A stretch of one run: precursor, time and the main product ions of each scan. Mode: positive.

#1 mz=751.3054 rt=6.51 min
(567.047,162)
(524.264,129)
(507.298,160)
(438.236,141)
(438.194,312)
(437.194,999)
(436.667,138)
(436.216,129)
(423.237,162)
(362.281,136)
(361.268,136)
(359.181,134)
(350.799,155)
(338.119,131)
(337.099,347)
(335.248,174)
(331.184,148)
(284.294,148)
(240.042,160)
(184.072,523)
(168.065,145)
(144.068,129)

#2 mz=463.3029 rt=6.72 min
(463.303,999)
(378.206,151)
(349.181,129)
(341.306,139)
(338.305,141)
(308.299,141)
(292.294,261)
(281.221,151)
(278.092,172)
(251.161,127)
(194.993,139)
(184.072,170)
(182.151,134)
(168.178,158)
(161.969,141)
(161.136,156)
(156.009,137)
(155.020,189)
(137.134,129)
(136.058,127)
(132.098,132)
(109.100,187)

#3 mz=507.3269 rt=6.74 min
(507.324,999)
(491.281,156)
(371.223,109)
(313.268,107)
(311.185,111)
(235.124,114)
(223.167,118)
(215.057,111)
(212.089,120)
(210.076,142)
(184.070,209)
(181.128,136)
(176.035,102)
(170.060,102)
(165.088,120)
(164.925,116)
(160.055,124)
(131.089,124)
(129.103,104)
(111.112,109)
(105.982,118)
(97.063,114)

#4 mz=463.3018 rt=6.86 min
(463.302,999)
(444.217,110)
(419.312,120)
(419.253,106)
(391.356,110)
(390.278,106)
(346.230,124)
(340.150,122)
(307.308,110)
(297.213,128)
(292.296,106)
(232.983,128)
(226.257,119)
(181.117,106)
(168.178,115)
(164.917,120)
(159.045,129)
(147.116,140)
(129.107,117)
(119.084,106)
(112.111,112)
(104.106,124)

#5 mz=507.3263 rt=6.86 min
(507.330,999)
(478.329,180)
(475.203,187)
(445.278,180)
(443.150,125)
(429.315,123)
(377.273,141)
(363.207,123)
(361.184,154)
(341.302,130)
(339.340,134)
(314.272,141)
(289.082,123)
(268.294,161)
(228.270,119)
(190.088,141)
(185.090,123)
(184.072,156)
(153.125,183)
(136.058,128)
(129.116,121)
(98.059,147)

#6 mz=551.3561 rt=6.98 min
(551.355,999)
(510.289,111)
(509.100,98)
(422.808,103)
(411.327,96)
(371.255,95)
(368.902,95)
(355.221,96)
(341.258,98)
(321.242,116)
(307.225,110)
(302.141,95)
(299.215,98)
(292.295,98)
(267.172,93)
(266.211,93)
(256.127,95)
(236.140,98)
(228.971,95)
(223.092,93)
(184.071,256)
(129.137,93)

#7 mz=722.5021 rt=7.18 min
(606.000,77)
(578.513,159)
(577.515,89)
(503.384,80)
(335.256,203)
(291.230,349)
(274.244,85)
(266.166,73)
(264.269,116)
(247.210,164)
(222.143,80)
(207.141,78)
(191.102,77)
(186.072,111)
(185.073,225)
(184.071,999)
(177.112,178)
(175.095,111)
(164.005,74)
(149.092,91)
(134.091,74)
(133.085,480)

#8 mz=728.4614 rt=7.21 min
(728.460,734)
(726.550,130)
(725.549,206)
(666.476,123)
(589.544,199)
(573.261,120)
(543.491,130)
(421.170,101)
(419.190,123)
(342.302,115)
(339.322,120)
(335.248,108)
(335.127,113)
(283.020,108)
(276.123,106)
(263.013,105)
(242.277,103)
(226.071,142)
(184.070,999)
(133.086,106)
(125.971,108)
(119.087,228)

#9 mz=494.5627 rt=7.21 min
(494.564,999)
(436.139,89)
(397.179,89)
(371.285,86)
(353.301,150)
(340.216,91)
(313.268,100)
(301.085,103)
(299.287,86)
(298.208,86)
(279.270,95)
(273.244,86)
(244.260,195)
(242.276,86)
(240.264,86)
(219.164,94)
(197.064,87)
(184.071,150)
(167.092,95)
(166.096,86)
(140.066,147)
(125.058,120)

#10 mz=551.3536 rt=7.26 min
(551.355,999)
(478.319,40)
(428.328,28)
(417.234,28)
(393.285,26)
(367.324,36)
(343.204,44)
(277.214,38)
(272.196,26)
(271.319,26)
(270.315,127)
(264.263,40)
(255.230,29)
(205.084,49)
(184.072,72)
(165.088,37)
(161.077,26)
(149.027,57)
(122.027,28)
(121.067,26)
(113.132,26)
(93.048,26)

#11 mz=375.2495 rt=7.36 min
(375.250,999)
(360.369,135)
(349.185,140)
(315.196,128)
(298.311,137)
(284.262,126)
(250.117,137)
(249.104,128)
(238.152,140)
(213.076,133)
(210.975,121)
(194.094,345)
(193.132,123)
(156.074,151)
(149.015,128)
(140.163,156)
(131.084,123)
(127.033,137)
(114.977,126)
(112.048,142)
(102.091,133)
(96.094,121)

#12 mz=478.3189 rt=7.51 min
(478.318,999)
(475.350,68)
(435.421,79)
(434.401,156)
(339.304,72)
(337.278,74)
(327.241,69)
(319.161,83)
(301.219,91)
(289.738,85)
(258.046,69)
(252.153,96)
(243.135,69)
(225.062,69)
(223.205,77)
(210.081,77)
(199.050,67)
(171.140,70)
(163.026,94)
(162.947,69)
(137.133,82)
(109.101,69)

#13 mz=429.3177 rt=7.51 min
(429.318,999)
(356.323,83)
(355.315,115)
(355.217,77)
(354.303,77)
(353.313,103)
(340.290,86)
(339.221,88)
(325.331,88)
(324.321,216)
(319.219,99)
(319.189,103)
(311.294,81)
(297.275,127)
(264.265,76)
(252.141,81)
(243.166,73)
(222.149,74)
(175.074,83)
(174.151,171)
(165.168,78)
(115.090,94)

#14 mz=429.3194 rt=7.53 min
(429.316,999)
(411.306,216)
(355.218,155)
(354.316,186)
(337.213,153)
(325.327,173)
(324.317,214)
(313.207,337)
(312.297,166)
(297.276,323)
(267.911,155)
(264.259,173)
(185.139,157)
(174.149,326)
(166.084,164)
(162.950,149)
(132.105,186)
(130.066,151)
(121.102,149)
(110.071,157)
(109.105,146)
(103.123,173)

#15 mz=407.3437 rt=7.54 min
(405.278,150)
(405.202,103)
(349.300,87)
(337.179,87)
(331.212,178)
(325.270,94)
(314.201,116)
(313.210,96)
(296.194,88)
(295.189,279)
(271.282,84)
(270.151,97)
(265.270,85)
(264.266,311)
(258.155,108)
(257.080,87)
(247.085,91)
(186.082,134)
(184.072,999)
(137.057,87)
(125.063,99)
(97.099,99)

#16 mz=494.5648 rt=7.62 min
(494.566,999)
(373.111,45)
(360.988,38)
(357.330,39)
(356.226,42)
(355.318,62)
(337.201,46)
(321.235,41)
(321.185,38)
(320.330,92)
(286.307,39)
(283.114,38)
(270.307,95)
(258.139,46)
(242.282,72)
(239.131,39)
(211.160,47)
(184.073,69)
(181.950,43)
(180.099,47)
(149.059,38)
(110.069,39)

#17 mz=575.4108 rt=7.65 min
(575.414,999)
(506.362,142)
(494.830,123)
(459.404,138)
(426.815,131)
(373.210,136)
(359.204,120)
(334.339,125)
(333.238,199)
(323.248,123)
(321.236,629)
(299.266,145)
(293.255,131)
(284.254,136)
(270.315,259)
(262.111,136)
(259.297,140)
(254.984,123)
(250.257,123)
(233.117,138)
(204.085,123)
(111.118,158)

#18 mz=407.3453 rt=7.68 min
(407.349,113)
(361.226,101)
(351.149,98)
(343.200,88)
(321.203,89)
(307.218,101)
(304.180,101)
(300.192,86)
(265.267,140)
(264.269,733)
(262.250,95)
(256.264,85)
(255.736,88)
(240.110,92)
(185.070,143)
(184.072,999)
(183.853,108)
(183.824,92)
(180.176,88)
(169.043,95)
(133.088,99)
(125.000,146)

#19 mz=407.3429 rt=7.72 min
(405.288,100)
(405.254,133)
(368.402,88)
(359.181,91)
(350.304,97)
(350.203,76)
(331.214,181)
(323.247,79)
(316.181,77)
(313.203,99)
(265.268,234)
(264.266,577)
(252.144,91)
(223.978,108)
(213.155,80)
(211.160,95)
(185.076,92)
(184.072,999)
(165.132,81)
(165.096,89)
(149.020,79)
(124.998,111)

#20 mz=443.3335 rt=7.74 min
(443.332,999)
(441.348,69)
(341.237,64)
(329.172,79)
(321.235,65)
(302.159,71)
(282.305,64)
(276.269,72)
(275.090,61)
(270.307,70)
(270.102,75)
(264.263,77)
(240.033,75)
(238.112,106)
(224.055,69)
(194.075,84)
(182.955,72)
(158.154,76)
(149.023,76)
(114.090,64)
(104.108,82)
(103.124,64)

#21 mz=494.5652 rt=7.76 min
(494.565,999)
(480.310,27)
(478.378,29)
(455.305,24)
(314.233,27)
(297.258,22)
(296.330,22)
(282.282,31)
(270.315,80)
(258.037,23)
(225.253,24)
(214.213,23)
(209.091,23)
(196.080,27)
(184.073,30)
(171.021,22)
(167.043,23)
(151.075,33)
(140.068,27)
(135.118,26)
(98.004,24)
(97.030,22)

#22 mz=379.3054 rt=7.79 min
(379.309,999)
(313.202,141)
(269.226,110)
(264.266,150)
(226.134,103)
(203.172,98)
(195.093,106)
(193.124,98)
(189.136,103)
(182.986,86)
(182.079,110)
(175.155,98)
(169.118,88)
(161.131,83)
(157.104,92)
(147.117,101)
(133.106,113)
(129.107,107)
(125.000,205)
(119.085,156)
(96.044,86)
(95.092,89)

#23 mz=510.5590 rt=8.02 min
(510.557,999)
(493.550,156)
(491.439,107)
(370.337,106)
(369.332,126)
(359.234,111)
(344.265,114)
(286.305,206)
(282.306,168)
(278.212,90)
(272.170,95)
(259.287,142)
(258.276,180)
(253.209,99)
(240.265,133)
(231.118,90)
(186.076,93)
(184.074,187)
(140.068,161)
(135.118,113)
(133.102,139)
(113.069,93)

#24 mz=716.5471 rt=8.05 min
(578.527,183)
(577.517,611)
(576.505,84)
(575.508,55)
(573.487,60)
(504.352,48)
(367.220,47)
(361.268,59)
(348.921,47)
(339.286,55)
(337.268,43)
(320.192,45)
(308.287,53)
(282.278,49)
(265.158,41)
(239.233,107)
(210.121,41)
(184.112,47)
(184.072,999)
(177.117,47)
(165.158,41)
(133.089,59)

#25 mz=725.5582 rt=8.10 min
(667.482,128)
(666.478,240)
(582.369,126)
(544.501,149)
(419.325,119)
(398.198,136)
(381.265,117)
(379.276,138)
(364.258,132)
(362.228,123)
(361.273,151)
(286.308,113)
(264.260,184)
(204.190,113)
(185.152,117)
(185.074,240)
(185.036,154)
(184.073,999)
(177.113,125)
(157.126,136)
(153.091,119)
(146.979,121)

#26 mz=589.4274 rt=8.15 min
(589.427,999)
(587.320,183)
(439.767,145)
(436.833,167)
(337.227,141)
(329.226,128)
(325.216,174)
(305.237,123)
(296.306,134)
(281.141,143)
(280.132,141)
(264.201,125)
(260.146,125)
(259.085,130)
(258.281,191)
(179.047,145)
(176.064,130)
(161.128,143)
(144.061,143)
(138.053,145)
(133.086,158)
(91.127,130)

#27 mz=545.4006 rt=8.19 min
(545.402,999)
(543.292,129)
(503.344,134)
(374.370,203)
(343.163,136)
(337.209,155)
(327.215,136)
(324.278,150)
(307.204,127)
(295.195,127)
(286.306,129)
(266.958,129)
(263.119,141)
(249.154,131)
(205.083,178)
(200.092,157)
(197.047,143)
(184.982,148)
(179.079,150)
(165.109,129)
(119.084,508)
(111.049,187)

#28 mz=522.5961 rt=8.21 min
(522.596,999)
(507.569,90)
(478.337,106)
(388.373,96)
(384.352,161)
(383.347,292)
(366.369,109)
(348.359,310)
(286.317,99)
(270.314,122)
(255.228,99)
(238.213,95)
(223.205,104)
(203.079,93)
(195.101,110)
(185.155,93)
(184.072,168)
(170.081,96)
(140.141,102)
(125.092,104)
(121.097,87)
(98.982,98)

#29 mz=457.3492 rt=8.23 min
(457.351,999)
(381.175,103)
(374.390,87)
(327.324,94)
(325.316,125)
(320.252,90)
(312.329,86)
(264.269,99)
(229.100,86)
(228.232,106)
(204.096,84)
(188.069,103)
(184.077,86)
(174.149,229)
(168.083,93)
(156.136,157)
(149.132,86)
(144.086,91)
(140.066,94)
(133.086,103)
(132.100,84)
(130.067,86)

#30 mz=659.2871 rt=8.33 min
(659.287,999)
(527.304,190)
(521.504,225)
(520.506,356)
(502.514,248)
(379.283,257)
(349.274,231)
(325.270,181)
(323.183,245)
(322.221,301)
(301.130,184)
(280.266,210)
(267.124,240)
(264.271,251)
(263.229,178)
(263.122,172)
(131.116,181)
(130.099,190)
(126.100,205)
(125.134,210)
(125.074,199)
(111.112,190)

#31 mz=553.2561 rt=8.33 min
(553.254,999)
(551.636,70)
(427.958,51)
(421.252,58)
(419.181,88)
(409.374,78)
(362.674,55)
(309.896,51)
(301.185,51)
(286.310,121)
(279.151,80)
(273.135,58)
(273.076,52)
(248.145,53)
(247.175,50)
(219.178,67)
(205.131,55)
(187.110,54)
(184.073,150)
(122.079,54)
(115.073,51)
(95.088,50)

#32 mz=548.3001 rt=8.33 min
(546.384,52)
(503.299,44)
(410.377,54)
(409.365,81)
(339.221,41)
(278.251,49)
(264.266,46)
(264.131,49)
(263.124,346)
(252.153,44)
(224.139,41)
(163.145,43)
(157.104,46)
(135.080,80)
(134.068,79)
(133.063,227)
(129.053,101)
(120.090,134)
(119.085,999)
(111.046,102)
(104.063,40)
(91.055,46)

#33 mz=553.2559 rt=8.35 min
(553.255,999)
(550.361,91)
(517.260,72)
(478.340,76)
(426.322,71)
(420.182,92)
(419.183,100)
(409.366,157)
(345.236,76)
(336.355,93)
(325.266,76)
(298.095,72)
(296.261,75)
(286.311,83)
(282.318,75)
(278.185,69)
(276.156,76)
(259.143,76)
(182.124,78)
(170.159,71)
(134.064,71)
(117.073,70)

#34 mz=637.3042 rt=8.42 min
(637.305,249)
(583.253,55)
(582.246,310)
(581.242,999)
(526.181,64)
(525.178,335)
(469.112,59)
(393.086,129)
(337.023,104)
(264.267,43)

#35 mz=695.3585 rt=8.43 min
(659.293,555)
(638.307,500)
(637.413,171)
(637.303,999)
(602.388,126)
(582.250,319)
(581.249,957)
(551.499,308)
(526.204,126)
(499.457,191)
(494.547,139)
(409.329,126)
(408.208,119)
(381.291,112)
(352.293,117)
(255.180,112)
(198.153,150)
(186.075,144)
(184.070,132)
(165.111,132)
(151.146,112)
(142.120,144)

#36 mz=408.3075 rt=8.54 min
(405.406,126)
(389.349,136)
(361.234,169)
(292.316,126)
(284.078,133)
(279.224,255)
(275.232,178)
(265.269,392)
(265.142,143)
(264.265,461)
(248.164,147)
(222.105,126)
(207.103,126)
(186.070,128)
(185.077,143)
(184.073,999)
(179.177,143)
(178.117,276)
(124.999,380)
(124.064,126)
(122.054,150)
(105.067,143)

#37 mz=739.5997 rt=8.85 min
(736.584,59)
(683.500,75)
(682.476,83)
(620.641,40)
(603.541,48)
(602.552,51)
(600.516,40)
(559.469,44)
(386.236,67)
(385.235,227)
(382.302,255)
(381.296,573)
(379.288,63)
(378.296,70)
(361.274,57)
(186.075,119)
(185.074,147)
(184.072,999)
(124.997,55)
(97.101,41)

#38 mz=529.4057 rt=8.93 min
(529.405,999)
(477.447,71)
(324.288,78)
(305.241,73)
(287.314,98)
(286.327,100)
(277.277,89)
(272.285,71)
(270.310,105)
(265.148,86)
(240.230,97)
(233.071,87)
(227.124,94)
(221.107,78)
(210.124,94)
(187.077,89)
(185.152,83)
(184.080,114)
(181.189,87)
(177.168,86)
(140.139,81)
(119.083,71)

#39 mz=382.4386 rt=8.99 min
(382.439,999)
(215.180,137)
(213.162,263)
(193.187,151)
(184.076,197)
(183.110,130)
(174.086,155)
(173.126,153)
(172.130,133)
(169.092,130)
(161.138,158)
(159.112,201)
(146.108,153)
(137.139,165)
(131.089,187)
(123.116,135)
(121.102,176)
(117.070,194)
(112.040,137)
(105.071,256)
(97.100,149)
(95.086,142)

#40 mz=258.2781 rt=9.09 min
(201.111,46)
(189.073,70)
(188.069,77)
(186.087,42)
(186.059,73)
(176.068,122)
(175.061,999)
(174.898,42)
(174.051,48)
(163.105,42)
(162.056,99)
(161.045,49)
(154.071,59)
(152.054,42)
(147.068,120)
(146.058,163)
(139.998,54)
(135.056,43)
(132.038,52)
(130.063,104)
(107.049,73)
(105.033,43)

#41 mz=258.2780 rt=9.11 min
(221.125,42)
(216.117,45)
(190.092,43)
(189.077,42)
(188.069,152)
(176.068,163)
(175.062,999)
(174.059,55)
(162.053,40)
(147.066,139)
(146.062,169)
(136.086,42)
(133.052,41)
(130.058,43)
(111.068,41)

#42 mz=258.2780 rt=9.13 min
(201.111,40)
(191.090,42)
(191.060,60)
(189.077,58)
(188.070,222)
(186.054,74)
(176.064,89)
(175.061,999)
(160.073,41)
(147.066,145)
(146.059,135)
(142.065,48)
(134.058,63)
(108.084,48)

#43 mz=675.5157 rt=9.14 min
(675.518,999)
(673.643,84)
(657.693,92)
(631.375,87)
(561.456,91)
(536.485,89)
(494.572,87)
(467.535,81)
(467.415,82)
(437.361,103)
(386.663,84)
(380.322,91)
(360.135,94)
(354.203,97)
(337.100,102)
(299.277,94)
(271.207,115)
(261.173,87)
(184.073,89)
(177.108,120)
(165.117,121)
(148.085,107)

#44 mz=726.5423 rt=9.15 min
(686.224,198)
(685.232,195)
(684.233,119)
(683.231,386)
(669.440,122)
(668.513,140)
(589.526,155)
(545.460,231)
(479.387,86)
(391.283,109)
(361.280,93)
(339.291,137)
(338.277,130)
(337.269,999)
(297.207,120)
(265.254,87)
(263.240,126)
(189.163,87)
(185.063,87)
(184.071,445)
(155.178,116)
(146.980,177)

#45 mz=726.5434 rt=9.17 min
(701.232,140)
(686.234,332)
(685.232,326)
(684.231,614)
(683.232,999)
(669.436,159)
(666.494,286)
(589.535,135)
(587.571,179)
(586.520,144)
(585.530,268)
(584.481,150)
(495.576,139)
(459.459,140)
(390.280,314)
(364.272,191)
(339.286,182)
(338.277,266)
(337.270,290)
(208.103,129)
(184.070,445)
(146.978,146)

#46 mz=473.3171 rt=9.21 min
(417.253,369)
(362.194,344)
(361.193,999)
(306.129,152)
(305.128,493)
(302.176,80)
(286.309,154)
(273.293,81)
(254.247,122)
(250.072,78)
(249.113,103)
(249.065,194)
(244.267,84)
(233.152,122)
(153.054,178)
(147.115,102)
(131.084,97)
(125.061,85)
(123.118,102)
(121.097,84)
(97.030,108)
(93.073,92)

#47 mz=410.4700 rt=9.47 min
(410.470,999)
(408.466,45)
(408.409,39)
(408.361,40)
(347.334,45)
(264.262,68)
(214.247,59)
(186.216,42)
(184.073,165)
(179.066,41)
(174.050,65)
(162.055,45)
(155.151,61)
(147.006,42)
(132.102,50)
(127.107,42)
(125.098,45)
(123.114,40)
(110.108,88)
(109.102,422)
(109.030,46)
(105.067,39)

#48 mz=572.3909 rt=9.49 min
(572.388,999)
(514.392,128)
(512.374,149)
(462.249,126)
(461.258,155)
(460.264,486)
(400.239,332)
(399.241,136)
(339.197,128)
(317.174,124)
(300.329,149)
(286.320,136)
(285.294,128)
(266.136,362)
(260.167,181)
(254.251,122)
(249.124,275)
(248.128,350)
(220.133,189)
(186.077,124)
(147.121,132)
(144.075,134)

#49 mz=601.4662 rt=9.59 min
(601.467,999)
(599.665,123)
(599.325,136)
(431.262,197)
(424.490,136)
(422.371,121)
(422.245,108)
(375.210,112)
(356.358,108)
(299.277,117)
(293.262,112)
(280.235,128)
(271.224,108)
(267.261,112)
(260.159,123)
(250.147,110)
(237.202,108)
(233.114,125)
(229.116,108)
(193.193,108)
(184.075,130)
(127.112,108)

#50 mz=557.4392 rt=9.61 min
(557.441,999)
(540.423,70)
(420.351,73)
(388.284,72)
(363.243,70)
(361.291,85)
(298.315,88)
(286.303,148)
(285.298,117)
(284.292,189)
(282.313,86)
(280.225,71)
(238.075,75)
(209.192,71)
(206.192,88)
(198.862,73)
(195.101,68)
(175.148,88)
(141.087,79)
(141.051,77)
(132.099,68)
(97.103,71)

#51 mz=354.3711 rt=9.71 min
(354.371,480)
(352.354,141)
(300.285,156)
(285.292,190)
(284.295,714)
(282.270,136)
(269.197,147)
(266.281,128)
(264.267,465)
(238.250,119)
(221.084,121)
(185.076,134)
(184.112,132)
(184.071,999)
(174.060,121)
(172.167,197)
(158.152,138)
(149.098,121)
(125.001,500)
(121.106,153)
(111.105,117)
(102.091,140)

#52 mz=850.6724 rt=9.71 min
(850.671,697)
(847.621,112)
(807.986,98)
(795.601,137)
(790.633,134)
(538.595,100)
(511.558,165)
(510.560,750)
(508.581,139)
(495.562,242)
(494.563,296)
(482.524,129)
(434.358,145)
(432.349,97)
(354.375,97)
(348.353,108)
(346.171,92)
(340.361,95)
(186.078,98)
(185.069,156)
(184.104,140)
(184.073,999)

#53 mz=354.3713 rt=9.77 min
(354.371,502)
(287.179,96)
(284.292,399)
(267.286,108)
(265.266,199)
(264.266,718)
(257.121,106)
(236.134,91)
(228.103,101)
(184.072,999)
(181.160,108)
(172.169,103)
(161.078,105)
(159.123,91)
(144.137,98)
(125.000,379)
(112.025,125)
(111.080,105)
(110.102,144)
(109.099,106)
(102.091,290)
(97.083,98)

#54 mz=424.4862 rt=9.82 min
(424.485,999)
(408.863,100)
(407.233,105)
(406.423,110)
(388.252,84)
(322.340,78)
(312.329,76)
(312.203,96)
(308.339,107)
(267.156,100)
(228.264,79)
(219.208,78)
(212.236,93)
(210.190,110)
(185.068,76)
(184.070,180)
(158.114,99)
(157.086,116)
(146.979,107)
(123.043,78)
(121.097,110)
(95.086,175)

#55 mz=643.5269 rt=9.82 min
(643.526,999)
(640.488,144)
(589.480,171)
(511.558,136)
(510.544,218)
(503.425,142)
(361.270,165)
(355.377,197)
(347.245,126)
(337.349,122)
(333.199,122)
(312.322,120)
(305.252,116)
(300.257,169)
(286.311,299)
(274.086,145)
(209.076,126)
(203.174,124)
(164.006,124)
(133.102,140)
(130.155,132)
(98.076,122)

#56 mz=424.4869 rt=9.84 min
(424.484,999)
(422.301,93)
(408.413,88)
(407.225,88)
(368.391,102)
(339.333,96)
(327.151,88)
(322.037,108)
(308.341,94)
(252.087,89)
(228.189,86)
(214.250,141)
(203.101,86)
(184.073,100)
(183.202,107)
(172.164,88)
(172.078,96)
(152.040,89)
(140.108,110)
(125.000,100)
(110.058,96)
(106.064,93)

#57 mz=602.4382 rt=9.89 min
(602.438,999)
(600.430,218)
(599.458,140)
(503.321,174)
(490.307,304)
(345.288,147)
(328.202,159)
(322.241,258)
(319.157,130)
(312.297,128)
(290.276,140)
(286.300,138)
(284.266,151)
(226.080,124)
(225.073,955)
(207.067,136)
(188.115,163)
(184.074,134)
(162.141,140)
(138.024,132)
(125.020,130)
(115.086,134)

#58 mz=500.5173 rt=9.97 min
(500.518,999)
(498.580,136)
(497.296,130)
(455.322,219)
(398.194,141)
(389.225,125)
(368.315,132)
(345.210,127)
(269.181,143)
(258.270,123)
(257.099,145)
(251.087,125)
(249.145,130)
(245.126,139)
(222.090,134)
(187.110,139)
(181.087,156)
(181.045,210)
(171.138,143)
(149.132,134)
(132.104,136)
(105.090,172)

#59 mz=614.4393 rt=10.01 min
(614.439,999)
(612.647,181)
(532.438,101)
(502.313,130)
(482.530,117)
(427.395,104)
(401.401,101)
(350.233,104)
(342.302,102)
(339.285,226)
(335.219,135)
(314.274,259)
(313.271,349)
(307.134,106)
(296.230,110)
(260.184,102)
(257.252,118)
(208.889,102)
(193.201,109)
(153.164,102)
(111.118,102)
(110.075,99)

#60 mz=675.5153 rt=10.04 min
(675.516,999)
(673.499,271)
(671.704,83)
(671.599,95)
(487.490,69)
(473.399,83)
(448.325,73)
(419.410,74)
(419.280,73)
(405.298,72)
(403.387,75)
(366.303,72)
(352.200,95)
(337.278,78)
(289.204,73)
(286.304,113)
(255.123,97)
(166.098,113)
(149.108,68)
(124.086,72)
(115.088,73)
(61.905,72)

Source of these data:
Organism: Homo sapiens
Mass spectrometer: maXis
Clinical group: cystic fibrosis
Material: cystic fibrosis sputum
Dose: pH 6.5
Treatment: culture in medium at set pH
Study: WinCF pH Experiment Dec 2015
Repository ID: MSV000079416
